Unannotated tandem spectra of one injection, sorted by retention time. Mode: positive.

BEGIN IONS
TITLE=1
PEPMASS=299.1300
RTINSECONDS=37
69.0360 2
78.0364 5
80.0521 8
97.0313 16
106.0319 17
123.0582 100
124.0612 5
136.0655 2
END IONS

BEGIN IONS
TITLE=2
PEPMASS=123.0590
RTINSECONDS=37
67.0449 2
77.0401 19
78.0364 7
79.0585 6
80.0522 100
81.0588 18
93.0602 4
94.0668 32
95.0675 4
96.0835 3
104.0543 3
106.0683 49
107.0709 12
108.0490 7
END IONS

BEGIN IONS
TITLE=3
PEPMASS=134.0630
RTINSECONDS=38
65.0154 3
65.0416 3
66.0484 3
67.0441 3
77.0412 100
78.0425 6
79.0546 5
80.0536 5
92.0266 32
94.0407 4
104.0517 2
106.0676 3
109.0534 4
119.0380 72
120.0400 3
134.0638 7
END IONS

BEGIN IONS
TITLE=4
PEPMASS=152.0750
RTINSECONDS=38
65.0407 3
77.0412 100
78.0353 5
78.0458 6
79.0567 16
80.0524 51
81.0591 15
91.0444 3
93.0601 3
94.0676 38
95.0701 5
96.0838 2
106.0678 31
107.0737 6
108.0472 4
122.0639 4
123.0710 4
124.0774 4
134.0629 60
135.0665 5
END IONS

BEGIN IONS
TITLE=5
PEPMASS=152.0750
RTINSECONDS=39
77.0414 22
79.0565 5
80.0521 31
81.0577 7
91.0463 3
92.0508 2
93.0578 5
94.0678 48
95.0732 4
96.0844 3
104.0516 2
106.0677 46
107.0752 8
108.0466 8
109.0474 3
122.0630 4
123.0726 5
124.0782 7
134.0628 100
135.0666 8
152.0744 3
END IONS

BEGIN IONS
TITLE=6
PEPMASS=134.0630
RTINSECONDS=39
65.0165 3
67.0314 3
77.0154 2
77.0409 15
92.0270 49
94.0427 7
109.0546 3
119.0379 100
120.0400 6
END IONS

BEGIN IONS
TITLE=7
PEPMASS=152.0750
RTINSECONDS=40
65.0415 3
67.0438 2
77.0412 100
78.0415 11
79.0575 18
80.0527 59
81.0595 12
91.0441 4
93.0573 6
94.0677 32
95.0740 5
96.0841 2
106.0677 35
107.0743 6
108.0475 6
109.0522 2
122.0641 2
123.0684 2
124.0779 5
134.0628 63
135.0678 5
END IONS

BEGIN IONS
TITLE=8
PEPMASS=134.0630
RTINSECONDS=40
92.0270 35
94.0431 7
109.0537 3
119.0380 100
120.0402 6
END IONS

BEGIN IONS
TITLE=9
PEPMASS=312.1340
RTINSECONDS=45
119.0373 16
136.0647 100
137.0497 15
137.0687 5
280.1079 10
END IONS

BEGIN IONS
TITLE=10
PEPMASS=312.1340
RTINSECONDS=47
94.0432 4
97.0307 3
110.0378 3
119.0375 16
136.0646 100
137.0500 25
137.0700 3
280.1095 7
END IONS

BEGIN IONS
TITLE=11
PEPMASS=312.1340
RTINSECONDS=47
94.0414 2
97.0302 5
110.0365 3
119.0377 20
136.0644 100
137.0492 26
137.0721 3
156.1415 3
280.1078 7
END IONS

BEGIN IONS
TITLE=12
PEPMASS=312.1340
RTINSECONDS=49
94.0426 3
97.0322 4
119.0384 18
136.0649 100
137.0495 18
137.0686 4
156.1404 3
280.1029 6
END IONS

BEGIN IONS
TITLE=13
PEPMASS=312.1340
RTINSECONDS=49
94.0429 3
97.0300 2
119.0375 19
136.0648 100
137.0491 16
137.0693 4
156.1406 4
280.1067 4
END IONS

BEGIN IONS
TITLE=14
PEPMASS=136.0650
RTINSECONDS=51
92.0279 31
94.0437 5
109.0515 2
110.0340 7
119.0378 100
120.0411 9
136.0639 13
END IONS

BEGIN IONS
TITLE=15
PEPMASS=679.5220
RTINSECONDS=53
100.1147 33
101.1188 3
110.0647 3
111.0467 3
127.0907 3
128.0747 4
139.0891 8
182.1574 24
183.1579 3
209.1678 63
210.1531 94
211.1553 7
226.1961 10
227.1843 4
228.1670 5
308.2753 2
309.2603 5
326.2840 18
327.2886 4
335.2448 5
336.2345 14
337.2255 12
343.3092 4
355.2272 2
435.3363 11
436.3219 6
452.3623 19
453.3589 7
552.4531 7
553.4683 2
562.4097 4
643.5012 2
661.5057 18
662.5056 8
679.5176 100
END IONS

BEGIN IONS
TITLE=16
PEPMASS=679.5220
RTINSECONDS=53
100.0790 3
100.1149 30
111.0467 3
127.0904 2
128.0748 4
139.0899 5
140.0734 3
182.1587 19
183.1603 2
209.1678 60
210.1537 88
211.1565 8
226.1958 11
227.1804 6
228.1629 6
309.2569 6
310.2653 2
326.2842 17
327.2894 3
336.2326 16
337.2321 7
343.3093 6
417.3376 2
435.3415 14
436.3236 7
436.3496 3
452.3643 9
453.3498 5
454.3504 2
534.4423 2
552.4516 5
562.3944 4
661.5084 12
662.5085 7
663.5059 2
679.5186 100
END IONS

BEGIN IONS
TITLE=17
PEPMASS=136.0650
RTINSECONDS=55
81.0486 2
91.0564 3
92.0282 19
94.0425 10
107.0645 6
108.0715 6
109.0802 3
110.0372 5
119.0378 100
121.0764 3
136.0655 20
END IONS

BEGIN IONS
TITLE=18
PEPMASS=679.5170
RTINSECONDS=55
100.0769 2
100.1149 37
101.1192 2
111.0450 5
128.0742 4
139.0896 3
140.0746 4
166.1633 2
182.1567 25
183.1607 3
209.1687 68
210.1533 84
211.1560 8
226.1949 13
227.1779 5
228.1643 7
308.2751 2
309.2581 5
326.2867 15
327.2862 3
335.2486 3
336.2360 18
337.2213 11
343.3121 3
435.3375 11
436.3331 10
452.3643 15
453.3524 9
454.3470 3
552.4518 6
553.4528 2
562.4115 2
643.4886 2
661.5094 14
662.5070 4
679.5181 100
END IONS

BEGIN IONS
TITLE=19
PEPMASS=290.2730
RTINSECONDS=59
118.0895 6
119.0386 7
136.0648 26
242.2511 100
243.2547 15
272.2613 3
290.2715 4
END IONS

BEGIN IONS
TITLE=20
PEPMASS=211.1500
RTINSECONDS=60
68.0530 3
70.0678 100
71.0733 5
72.0477 5
80.0519 3
84.0823 3
85.0418 5
86.0990 19
94.0688 2
97.0731 2
98.0629 37
109.0921 2
110.0636 4
113.1082 2
114.0938 9
125.0749 7
126.0457 2
137.0739 4
138.1304 44
139.1348 4
153.0683 12
154.0767 32
155.0800 3
183.1544 2
194.1223 2
211.1477 3
END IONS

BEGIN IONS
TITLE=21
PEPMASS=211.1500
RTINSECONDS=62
68.0512 3
70.0679 100
71.0718 4
72.0465 10
82.0670 2
85.0432 3
86.0993 20
94.0681 3
96.0816 2
98.0619 43
110.0632 4
114.0942 12
125.0740 4
126.0820 2
127.0889 4
137.0742 5
138.1307 38
139.1342 3
153.0686 12
154.0767 34
155.0807 3
183.1542 3
211.1507 4
END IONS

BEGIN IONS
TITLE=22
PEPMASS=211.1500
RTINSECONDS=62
68.0516 3
70.0674 100
71.0729 3
72.0477 6
82.0687 3
86.0988 19
95.0763 3
98.0624 48
110.0625 5
112.0305 3
113.1091 2
114.0936 7
125.0753 4
126.0817 3
137.0729 4
138.1308 41
139.1344 3
153.0676 14
154.0759 29
155.0833 2
155.1597 2
166.1260 2
183.1517 4
211.1474 4
END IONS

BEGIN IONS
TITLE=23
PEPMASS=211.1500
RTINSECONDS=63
68.0509 4
70.0679 100
71.0707 4
72.0473 9
82.0674 2
86.0993 19
95.0763 2
96.0844 3
98.0622 53
99.0664 3
108.0845 2
110.0632 3
114.0939 16
125.0717 3
126.0808 3
137.0749 5
138.1309 37
139.1335 3
153.0687 13
154.0765 30
155.0809 3
155.1564 2
183.1503 3
211.1466 4
END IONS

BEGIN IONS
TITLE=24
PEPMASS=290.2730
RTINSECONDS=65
109.0547 2
118.0876 7
119.0378 22
136.0644 66
137.0675 6
179.0762 3
242.2504 100
243.2541 14
272.2605 5
END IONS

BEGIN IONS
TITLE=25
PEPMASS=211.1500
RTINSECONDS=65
70.0681 100
71.0712 3
72.0460 11
84.0821 2
86.0991 25
95.0746 3
96.0822 2
98.0623 56
99.0665 3
110.0610 4
112.0308 4
114.0932 14
125.0742 5
126.0820 2
127.0917 2
137.0754 3
138.1306 41
153.0679 11
154.0766 26
155.1562 3
167.0674 2
183.1539 3
211.1478 3
END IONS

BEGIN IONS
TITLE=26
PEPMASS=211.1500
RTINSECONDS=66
68.0541 2
70.0676 100
71.0708 5
72.0470 6
82.0674 2
86.0989 19
94.0662 3
95.0752 2
96.0810 2
98.0624 65
99.0661 2
109.0832 2
110.0603 3
112.0305 2
114.0931 13
125.0735 7
127.0899 4
137.0759 5
138.1311 39
139.1338 2
153.0684 10
154.0757 25
167.0652 2
183.1541 2
211.1503 4
END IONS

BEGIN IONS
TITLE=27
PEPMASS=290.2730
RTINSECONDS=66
118.0895 6
119.0386 20
120.0853 2
136.0647 55
137.0652 3
242.2510 100
243.2536 10
272.2619 3
290.2731 2
END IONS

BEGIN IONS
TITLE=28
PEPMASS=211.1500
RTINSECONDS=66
70.0681 100
71.0721 5
72.0478 7
80.0523 2
82.0692 4
86.0987 18
96.0826 2
98.0619 54
99.0652 2
108.0846 3
110.0620 3
112.0282 2
114.0941 11
125.0755 3
127.0899 3
137.0754 6
138.1311 39
139.1332 2
153.0675 13
154.0769 27
211.1470 4
END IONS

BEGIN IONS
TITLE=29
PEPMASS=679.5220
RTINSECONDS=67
83.0877 2
100.1147 34
110.0647 2
111.0471 3
127.0902 2
128.0737 5
139.0861 5
140.0730 4
182.1580 24
183.1621 3
192.1395 2
209.1689 72
210.1539 95
211.1564 7
226.1948 12
227.1789 5
228.1638 5
309.2579 8
326.2841 18
327.2900 4
336.2339 22
337.2216 13
343.3074 3
435.3376 12
436.3295 6
437.3326 4
452.3671 11
453.3523 4
453.3792 2
534.4410 2
552.4548 8
553.4609 2
562.3994 4
661.5112 15
662.5072 6
679.5192 100
END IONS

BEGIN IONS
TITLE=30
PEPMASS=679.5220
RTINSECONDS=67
100.1150 33
101.1162 2
111.0452 2
120.0818 2
127.0895 2
128.0728 3
139.0903 6
140.0721 2
182.1578 25
209.1681 67
210.1535 91
211.1559 10
226.1948 14
227.1788 6
228.1636 9
229.1664 2
309.2584 5
310.2633 2
326.2837 20
327.2888 3
335.2473 2
336.2336 17
337.2182 5
343.3117 8
386.2018 2
435.3355 11
436.3325 7
452.3653 14
453.3581 8
534.4413 2
552.4543 11
553.4636 2
661.5094 13
662.5134 6
663.5053 2
679.5173 100
END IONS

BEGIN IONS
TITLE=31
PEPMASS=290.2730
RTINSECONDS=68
117.0675 2
118.0899 8
119.0372 24
120.0819 5
131.0517 3
136.0647 72
137.0697 4
145.0938 2
242.2509 100
243.2548 13
272.2608 5
290.2710 2
END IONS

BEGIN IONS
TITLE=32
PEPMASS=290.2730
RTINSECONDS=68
88.0788 62
89.0765 2
91.0571 4
94.0422 7
103.0578 5
109.0536 2
118.0883 5
119.0381 29
120.0826 7
130.0660 3
135.0981 2
136.0644 100
137.0702 3
219.1313 3
242.2522 39
243.2538 4
272.2725 2
290.2731 4
END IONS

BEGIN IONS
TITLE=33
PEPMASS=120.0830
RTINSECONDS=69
51.0137 3
51.0239 2
65.0430 8
77.0408 100
78.0271 2
78.0381 10
79.0457 9
79.0581 6
80.0514 20
82.0710 3
91.0565 49
92.0595 6
92.0635 3
92.0699 4
93.0528 3
94.0511 5
95.0558 4
102.0529 3
103.0561 26
104.0513 14
105.0633 5
107.0732 2
108.0707 3
111.0606 2
END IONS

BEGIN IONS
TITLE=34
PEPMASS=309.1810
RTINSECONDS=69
118.0683 10
119.0369 18
120.0849 10
130.0681 6
134.0599 11
134.0815 3
136.0647 70
136.1674 4
146.0608 3
148.1079 5
150.0572 5
152.0749 9
154.0701 4
156.0808 5
167.0748 9
168.0846 12
170.1479 3
178.1004 3
181.8999 4
182.0880 5
182.0967 3
182.1062 3
183.1049 4
196.1011 11
198.1287 15
200.1054 4
209.8773 100
210.8841 22
211.8747 4
211.8849 3
212.1479 10
227.8924 31
228.8944 11
245.8969 7
251.0943 4
252.1126 4
END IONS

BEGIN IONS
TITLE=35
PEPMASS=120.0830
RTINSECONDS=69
65.0399 5
74.0199 2
75.0272 2
77.0414 100
78.0368 9
78.0480 7
79.0467 2
79.0535 5
80.0515 20
87.0240 4
90.0481 2
91.0559 26
92.0608 2
93.0693 3
94.0670 6
95.0533 3
102.0515 8
103.0356 3
103.0577 18
104.0563 3
105.0734 4
115.0586 2
116.0667 2
118.0647 5
120.0834 3
END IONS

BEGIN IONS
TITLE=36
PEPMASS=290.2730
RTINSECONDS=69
77.0453 2
88.0790 35
91.0574 12
92.0296 4
95.0443 2
97.0278 2
103.0582 11
105.0712 3
118.0442 2
118.0901 9
119.0382 18
119.0676 2
120.0438 4
120.0846 10
121.0610 2
127.0539 2
129.0659 3
132.0858 3
133.0536 3
136.0649 100
137.0662 6
145.0534 3
146.0650 3
158.0807 2
163.0634 5
179.0860 2
181.0828 3
183.0709 3
192.0869 2
219.1285 2
231.0972 2
232.0591 2
242.2515 24
249.8763 3
258.1274 3
END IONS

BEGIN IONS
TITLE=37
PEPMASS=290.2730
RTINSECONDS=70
77.0415 6
79.0595 2
81.0741 5
88.0788 54
91.0581 10
93.0693 3
94.0469 4
95.0501 5
101.0269 3
103.0592 4
105.0714 7
118.0867 3
119.0294 6
119.0386 16
120.0502 3
120.0831 15
127.0448 4
129.1134 3
131.0668 3
133.0793 2
136.0644 100
137.0659 6
143.0752 3
148.0705 3
151.1248 3
152.1086 3
157.1094 3
158.0641 3
167.0636 3
168.1064 3
176.0709 3
184.0660 6
185.0859 3
242.2505 27
243.2522 2
290.2757 3
END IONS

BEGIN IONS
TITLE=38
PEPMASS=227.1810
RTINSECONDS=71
69.0770 4
70.0323 4
70.0763 4
72.0478 27
72.0832 5
73.0486 3
80.0555 6
81.0441 4
81.0705 4
84.0813 6
85.0423 4
86.0988 100
91.0551 4
96.0845 7
97.0628 4
98.0995 27
107.0566 5
107.0828 5
112.1070 4
113.0362 10
114.0933 37
115.0535 9
115.0980 4
128.0630 7
130.0731 3
141.0688 4
154.1617 27
165.0694 6
167.0622 8
168.0792 5
170.0770 4
182.1551 6
182.1653 4
183.0708 6
183.0947 5
212.0678 4
END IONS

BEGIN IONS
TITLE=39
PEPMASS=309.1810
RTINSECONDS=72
119.0365 9
120.0488 4
120.0849 4
130.0633 3
136.0646 58
137.0652 5
147.0726 3
150.0568 3
170.1529 3
181.0867 2
190.0842 3
192.8742 4
196.0981 5
198.1459 5
201.8175 3
209.8767 100
210.8790 14
211.8750 6
222.0624 4
227.8863 30
228.8925 9
250.9033 3
301.3401 3
END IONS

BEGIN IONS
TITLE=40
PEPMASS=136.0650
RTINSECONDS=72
65.0592 3
67.0316 4
74.0205 2
77.0121 2
77.0438 2
79.0568 3
80.0545 3
81.0406 2
82.0761 6
84.0601 3
85.0086 2
91.0189 3
91.0579 11
92.0279 58
93.0314 5
94.0429 5
94.0686 3
99.0020 2
107.0726 2
108.0780 7
110.0594 2
118.0291 3
119.0394 100
120.0359 5
120.0866 2
121.0511 3
122.0880 2
136.0647 9
END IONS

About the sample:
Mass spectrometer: Xevo G2 Q-Tof
Study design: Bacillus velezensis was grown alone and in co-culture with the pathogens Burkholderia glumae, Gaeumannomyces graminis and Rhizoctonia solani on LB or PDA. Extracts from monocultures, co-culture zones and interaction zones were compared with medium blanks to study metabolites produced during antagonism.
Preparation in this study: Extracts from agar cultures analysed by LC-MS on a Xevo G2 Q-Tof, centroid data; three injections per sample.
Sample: medium: PDA; run type: medium control
Title: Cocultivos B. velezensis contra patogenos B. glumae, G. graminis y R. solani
